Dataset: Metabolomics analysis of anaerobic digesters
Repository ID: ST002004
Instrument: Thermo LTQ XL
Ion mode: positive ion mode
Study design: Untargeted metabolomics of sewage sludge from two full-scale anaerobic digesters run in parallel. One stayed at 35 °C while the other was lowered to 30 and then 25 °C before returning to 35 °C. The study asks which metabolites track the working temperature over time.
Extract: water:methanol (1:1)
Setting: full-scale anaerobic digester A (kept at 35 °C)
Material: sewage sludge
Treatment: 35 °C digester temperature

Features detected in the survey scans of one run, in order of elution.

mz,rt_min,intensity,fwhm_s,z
201.020,15.04,1.7e4,44,-
197.955,15.04,1.5e4,16,-
96.921,15.04,1.4e4,16,-
200.034,15.04,1.0e4,5,-
260.957,15.05,1.2e4,22,-
158.984,15.07,3.0e4,9,-
237.979,15.07,2.8e4,72,-
255.989,15.07,2.3e4,36,-
200.031,15.07,2.1e4,11,-
223.010,15.07,2.0e4,39,-
60.045,15.07,1.0e4,7,-
354.941,15.08,1.0e5,89,-
377.007,15.08,4.9e4,50,-
620.795,15.08,1.8e4,5,-
162.989,15.08,1.0e4,9,-
503.376,15.08,9.3e3,10,-
166.113,15.09,1.5e4,29,-
112.895,15.09,1.1e4,26,-
257.977,15.09,9.1e3,16,-
200.018,15.11,4.6e4,6,-
256.952,15.11,2.9e4,10,-
98.000,15.11,1.1e4,12,-
60.045,15.11,9.0e3,12,-
202.027,15.12,2.7e4,42,-
629.599,15.12,1.3e4,7,-
325.072,15.12,1.2e4,12,-
420.280,15.12,1.1e4,12,-
175.118,15.14,1.2e4,5,-
268.103,15.14,9.7e3,17,-
256.973,15.15,1.1e5,110,-
546.399,15.15,2.0e4,17,-
324.061,15.15,9.3e3,8,-
256.947,15.20,2.0e4,6,-
301.984,15.20,1.9e4,5,-
153.090,15.20,1.5e4,20,-
638.205,15.20,1.5e4,10,-
370.295,15.20,1.4e4,13,-
139.986,15.20,1.1e4,7,-
158.012,15.21,3.5e5,9,-
200.032,15.21,1.5e4,4,-
107.031,15.21,1.1e4,10,-
208.557,15.21,1.0e4,9,-
72.879,15.21,9.3e3,35,-
98.975,15.23,3.4e4,6,-
193.143,15.23,9.2e3,7,-
647.209,15.23,9.1e3,14,-
83.060,15.24,1.0e4,8,-
200.042,15.26,2.6e4,21,-
77.071,15.26,2.2e4,14,-
629.399,15.26,1.9e4,12,-
503.376,15.26,1.0e4,5,-
299.987,15.26,1.0e4,6,-
218.974,15.26,1.0e4,17,-
166.113,15.27,1.6e4,33,-
256.939,15.27,1.3e4,16,-
184.062,15.27,1.0e4,18,-
200.019,15.29,4.6e4,27,-
117.113,15.29,1.9e4,67,-
200.036,15.29,1.2e4,9,-
192.052,15.29,9.4e3,5,-
164.107,15.30,7.2e4,9,-
256.947,15.30,2.0e4,25,-
165.013,15.30,1.3e4,41,-
646.808,15.30,1.3e4,15,-
146.980,15.30,1.1e4,19,-
79.990,15.32,1.8e4,16,-
117.113,15.33,1.2e4,4,-
98.000,15.33,1.1e4,12,-
232.929,15.33,1.0e4,12,-
158.012,15.35,3.0e5,4,1
221.022,15.35,1.2e4,7,-
181.981,15.35,1.1e4,24,-
162.989,15.35,9.5e3,12,-
146.093,15.36,2.4e4,11,-
198.950,15.36,2.3e4,71,-
176.139,15.36,1.8e4,13,-
81.988,15.38,6.3e4,26,-
158.985,15.38,3.5e4,9,-
656.013,15.38,1.3e4,14,-
218.943,15.38,1.2e4,27,-
655.613,15.38,1.1e4,8,-
157.999,15.38,1.1e4,35,-
197.960,15.38,9.9e3,18,-
219.013,15.38,9.5e3,7,-
255.940,15.38,9.5e3,8,-
168.122,15.38,9.4e3,9,-
262.042,15.39,1.2e4,12,-
193.143,15.40,1.4e4,12,-
200.944,15.40,9.9e3,12,-
98.975,15.43,3.2e4,12,-
164.116,15.43,2.2e4,9,-
638.404,15.43,1.4e4,31,-
82.026,15.43,1.1e4,25,-
150.094,15.43,1.1e4,12,-
204.995,15.43,9.6e3,12,-
158.996,15.45,4.1e5,6,-
105.042,15.45,2.5e4,28,-
647.008,15.45,2.3e4,5,-
325.073,15.45,1.5e4,25,-
139.989,15.45,1.2e4,7,-
268.100,15.45,1.1e4,9,-
258.971,15.45,9.0e3,19,-
200.032,15.48,1.2e4,12,-
98.965,15.48,9.0e3,13,-
294.929,15.49,4.2e4,114,-
255.990,15.49,2.1e4,15,-
81.520,15.49,1.7e4,13,-
647.210,15.49,1.6e4,9,-
112.895,15.49,1.4e4,31,-
243.287,15.49,1.3e4,11,-
256.955,15.49,9.3e3,7,-
200.105,15.49,9.0e3,15,-
139.991,15.51,1.3e4,15,-
96.921,15.52,1.4e4,27,-
464.307,15.52,1.1e4,11,-
306.264,15.52,9.4e3,8,-
101.071,15.54,5.6e4,67,-
166.113,15.55,1.7e4,22,-
378.321,15.55,1.2e4,8,-
647.412,15.55,1.1e4,5,-
181.025,15.55,9.0e3,9,-
358.368,15.55,8.9e3,10,-
286.122,15.57,9.8e3,9,-
303.067,15.57,9.1e3,8,-
164.107,15.58,6.6e4,13,-
200.018,15.58,4.9e4,12,-
200.028,15.58,3.5e4,7,-
356.472,15.58,1.6e4,19,-
277.477,15.58,1.5e4,27,-
200.010,15.58,1.2e4,28,-
268.103,15.58,1.2e4,13,-
286.106,15.58,1.1e4,7,-
166.116,15.58,1.0e4,7,-
114.091,15.60,2.2e4,16,-
201.072,15.60,1.2e4,9,-
196.954,15.60,9.8e3,5,-
261.130,15.60,9.7e3,6,-
200.031,15.61,1.5e4,10,-
81.520,15.61,1.3e4,9,-
288.117,15.61,1.3e4,28,-
524.305,15.61,1.2e4,44,-
218.974,15.61,1.0e4,13,-
136.940,15.63,1.7e5,69,-
158.985,15.63,1.9e4,30,-
90.525,15.63,1.9e4,10,-
391.285,15.63,1.6e4,5,-
256.951,15.63,1.5e4,16,-
551.354,15.63,1.4e4,5,-
155.154,15.63,1.0e4,12,-
217.104,15.63,9.8e3,23,-
118.086,15.64,2.7e4,32,-
139.998,15.64,1.0e4,20,-
370.295,15.66,1.5e4,15,-
199.180,15.66,8.7e3,12,-
455.347,15.67,1.7e4,44,-
96.921,15.67,1.5e4,12,-
163.132,15.67,1.4e4,28,-
499.374,15.67,9.6e3,8,-
221.021,15.67,9.4e3,13,-
104.107,15.69,1.5e4,56,-
98.000,15.69,9.6e3,12,-
88.075,15.70,9.4e4,296,-
647.410,15.70,8.9e3,4,-
98.975,15.72,2.8e4,16,-
655.814,15.72,2.3e4,9,-
268.097,15.72,2.1e4,4,-
274.274,15.72,1.6e4,13,-
664.820,15.72,1.2e4,9,-
69.044,15.72,1.1e4,5,-
200.036,15.73,8.9e3,8,-
301.008,15.75,8.8e3,12,-
287.116,15.76,7.4e4,60,-
325.073,15.76,2.0e4,13,-
257.967,15.76,1.3e4,28,-
568.332,15.76,1.0e4,10,-
611.355,15.77,1.8e4,22,-
646.810,15.77,1.4e4,4,-
551.354,15.77,8.7e3,7,-
200.019,15.79,3.8e4,12,1
330.897,15.79,1.1e4,33,-
200.031,15.80,1.4e4,12,-
164.079,15.80,1.3e4,36,-
242.087,15.80,1.3e4,14,-
164.100,15.80,9.9e3,9,-
199.180,15.80,8.8e3,8,-
164.104,15.82,2.6e4,15,-
436.944,15.82,1.3e4,21,-
166.115,15.82,9.0e3,19,-
302.305,15.83,9.2e3,18,-
480.280,15.85,1.0e4,26,-
60.063,15.86,3.6e4,10,-
138.938,15.88,2.5e4,16,-
158.984,15.88,2.2e4,20,-
256.952,15.88,1.9e4,4,-
114.091,15.88,1.4e4,10,-
59.061,15.88,1.2e4,6,-
301.984,15.88,9.5e3,7,-
496.956,15.88,9.0e3,22,-
479.276,15.89,4.1e4,28,-
82.026,15.89,1.1e4,41,-
164.106,15.91,4.9e4,11,-
677.810,15.91,1.1e4,6,-
261.131,15.91,1.0e4,11,-
146.099,15.91,9.6e3,12,-
72.879,15.91,9.6e3,44,-
120.966,15.92,9.2e4,104,-
176.139,15.92,2.8e4,91,-
673.423,15.92,2.3e4,7,-
435.250,15.92,2.2e4,28,-
164.140,15.92,1.4e4,25,-
159.999,15.92,1.2e4,20,-
201.071,15.92,1.2e4,7,-
194.688,15.92,8.9e3,12,-
411.321,15.92,8.8e3,11,-
202.027,15.95,1.7e4,59,-
232.929,15.95,1.2e4,17,-
551.354,15.97,9.0e3,15,-
79.990,15.98,1.2e4,5,-
158.996,16.00,3.4e5,6,-
105.042,16.00,2.7e4,17,-
200.019,16.01,4.4e4,21,-
256.954,16.01,9.5e3,11,-
288.117,16.01,8.9e3,9,-
201.019,16.03,9.1e3,16,-
664.417,16.04,1.7e4,4,-
222.026,16.04,1.2e4,33,-
158.981,16.04,1.1e4,5,-
261.047,16.04,1.1e4,25,-
158.987,16.04,1.1e4,12,-
158.001,16.06,9.6e3,19,-
200.042,16.07,1.7e4,39,-
153.090,16.07,1.6e4,28,-
158.996,16.09,3.3e5,4,-
81.987,16.09,5.1e4,40,-
242.087,16.09,9.2e3,4,-
98.975,16.10,2.7e4,18,-
213.934,16.10,1.7e4,34,-
105.042,16.12,1.9e4,23,-
204.141,16.12,1.5e4,24,-
59.062,16.12,1.2e4,10,-
155.154,16.12,1.1e4,16,-
165.965,16.12,1.0e4,39,-
117.113,16.13,2.6e4,18,-
81.520,16.13,1.9e4,8,-
326.067,16.13,1.4e4,69,-
307.488,16.13,1.4e4,10,-
168.122,16.13,1.3e4,17,-
223.010,16.13,9.0e3,23,-
159.015,16.13,8.9e3,7,-
567.328,16.14,3.1e4,35,-
664.819,16.14,1.2e4,14,-
279.158,16.16,2.4e4,37,-
200.028,16.16,2.3e4,7,-
370.295,16.16,1.6e4,104,-
277.477,16.16,1.3e4,13,-
664.620,16.19,1.8e4,13,-
325.072,16.19,1.4e4,30,-
60.057,16.19,1.3e4,28,-
158.996,16.20,3.2e5,14,-
523.301,16.20,4.3e4,10,-
219.036,16.20,2.3e4,20,-
167.110,16.20,1.3e4,9,-
480.279,16.20,1.2e4,8,-
287.116,16.22,8.0e4,20,-
144.981,16.22,3.7e4,37,-
77.071,16.22,2.8e4,73,-
656.015,16.22,1.4e4,9,-
163.132,16.22,1.1e4,24,-
590.424,16.22,1.0e4,24,-
200.019,16.23,4.0e4,11,-
151.096,16.23,1.5e4,52,-
166.114,16.23,1.2e4,23,-
309.098,16.23,8.9e3,9,-
98.975,16.25,2.0e4,16,-
158.987,16.25,1.5e4,16,-
259.060,16.25,1.1e4,11,-
218.943,16.25,1.1e4,12,-
301.984,16.25,1.0e4,6,-
682.231,16.26,1.3e4,12,-
286.120,16.26,1.1e4,12,-
191.022,16.26,9.5e3,12,-
306.263,16.28,1.2e4,30,-
79.990,16.28,1.1e4,6,-
568.331,16.28,1.0e4,6,-
256.939,16.28,1.0e4,27,-
81.987,16.29,5.1e4,15,-
105.042,16.29,2.6e4,7,-
673.826,16.29,1.0e4,20,-
274.273,16.31,1.5e4,13,-
104.107,16.31,1.4e4,23,-
232.929,16.31,1.1e4,8,-
155.154,16.31,1.1e4,10,-
165.116,16.31,1.0e4,10,-
223.005,16.31,1.0e4,13,-
508.331,16.31,9.8e3,11,-
178.125,16.32,2.5e4,11,-
146.980,16.32,1.8e4,36,-
330.337,16.32,1.1e4,8,-
59.061,16.37,3.5e4,3,-
325.072,16.37,1.4e4,9,-
146.099,16.37,8.8e3,12,-
105.042,16.38,2.0e4,20,-
168.123,16.38,1.2e4,10,-
197.960,16.40,1.2e4,8,-
691.034,16.40,1.2e4,9,-
185.021,16.40,1.1e4,14,-
691.235,16.40,9.5e3,5,-
81.987,16.41,3.9e4,14,-
463.302,16.41,2.8e4,150,-
77.071,16.41,2.6e4,36,-
183.047,16.41,1.5e4,27,-
158.996,16.43,2.9e5,9,-
682.431,16.43,2.4e4,8,-
146.094,16.43,1.5e4,15,-
256.951,16.43,1.4e4,20,-
243.287,16.46,1.2e4,35,-
219.037,16.46,1.2e4,5,-
330.897,16.46,9.2e3,5,-
98.975,16.47,2.6e4,15,-
118.086,16.47,2.5e4,5,-
325.072,16.47,1.5e4,13,-
464.306,16.47,1.3e4,12,-
307.488,16.47,1.3e4,6,-
268.099,16.47,1.2e4,6,-
139.990,16.47,1.2e4,17,-
72.879,16.47,1.1e4,20,-
81.520,16.47,1.1e4,8,-
217.105,16.47,1.0e4,22,-
130.158,16.49,7.9e4,137,-
87.091,16.50,1.2e5,33,-
524.305,16.52,1.6e4,25,-
166.112,16.52,9.2e3,25,-
60.045,16.53,1.2e4,12,-
204.141,16.54,1.3e4,44,-
257.967,16.54,1.2e4,8,-
98.000,16.54,1.0e4,14,-
104.107,16.56,1.7e4,24,-
158.985,16.56,1.3e4,16,-
199.001,16.56,1.0e4,13,-
60.044,16.57,1.2e4,14,-
455.347,16.59,1.9e4,28,-
193.143,16.59,1.2e4,12,-
256.939,16.59,1.1e4,26,-
114.893,16.59,1.1e4,17,-
201.020,16.59,1.0e4,11,-
158.996,16.60,2.7e5,11,-
200.018,16.60,2.6e4,19,-
207.159,16.60,1.1e4,17,-
122.964,16.60,9.5e3,11,-
277.477,16.62,1.9e4,9,-
112.896,16.62,1.8e4,22,-
256.951,16.62,1.1e4,14,-
218.996,16.63,2.9e4,10,-
673.223,16.63,1.0e4,7,-
268.097,16.65,2.1e4,7,-
166.114,16.65,1.2e4,19,-
199.180,16.65,1.2e4,23,-
200.031,16.65,1.1e4,10,-
330.337,16.65,9.8e3,5,-
206.991,16.66,1.6e4,69,-
305.156,16.66,9.1e3,7,-
673.422,16.68,1.6e4,8,-
117.113,16.68,1.5e4,11,-
664.820,16.68,1.2e4,7,-
356.472,16.68,1.1e4,11,-
180.987,16.68,9.0e3,7,-
155.154,16.68,8.7e3,7,-
158.012,16.69,1.8e5,54,-
105.042,16.69,1.4e4,5,-
80.993,16.69,1.4e4,14,-
191.022,16.69,1.2e4,29,-
65.019,16.71,1.1e4,9,-
136.940,16.72,1.4e5,96,-
200.027,16.72,3.1e4,22,-
204.994,16.72,2.3e4,81,-
139.991,16.72,1.0e4,12,-
200.016,16.74,1.1e4,7,-
287.116,16.75,8.5e4,43,-
81.987,16.75,5.7e4,20,-
83.060,16.75,1.3e4,5,-
551.354,16.75,8.8e3,18,-
208.990,16.77,1.0e4,26,-
82.026,16.77,8.9e3,11,-
286.119,16.78,2.1e4,9,-
105.042,16.78,1.8e4,16,-
167.963,16.78,1.4e4,18,-
325.072,16.78,1.2e4,16,-
60.063,16.80,3.4e4,29,-
568.332,16.81,1.1e4,8,-
165.109,16.84,1.8e5,36,-
153.090,16.84,1.1e4,44,-
163.132,16.84,1.1e4,5,-
288.117,16.84,1.1e4,28,-
420.279,16.84,1.1e4,11,-
302.305,16.84,9.1e3,13,-
232.929,16.86,1.0e4,13,-
208.990,16.87,1.1e4,10,-
524.306,16.89,1.3e4,6,-
159.999,16.89,1.1e4,15,-
104.992,16.90,2.7e4,28,-
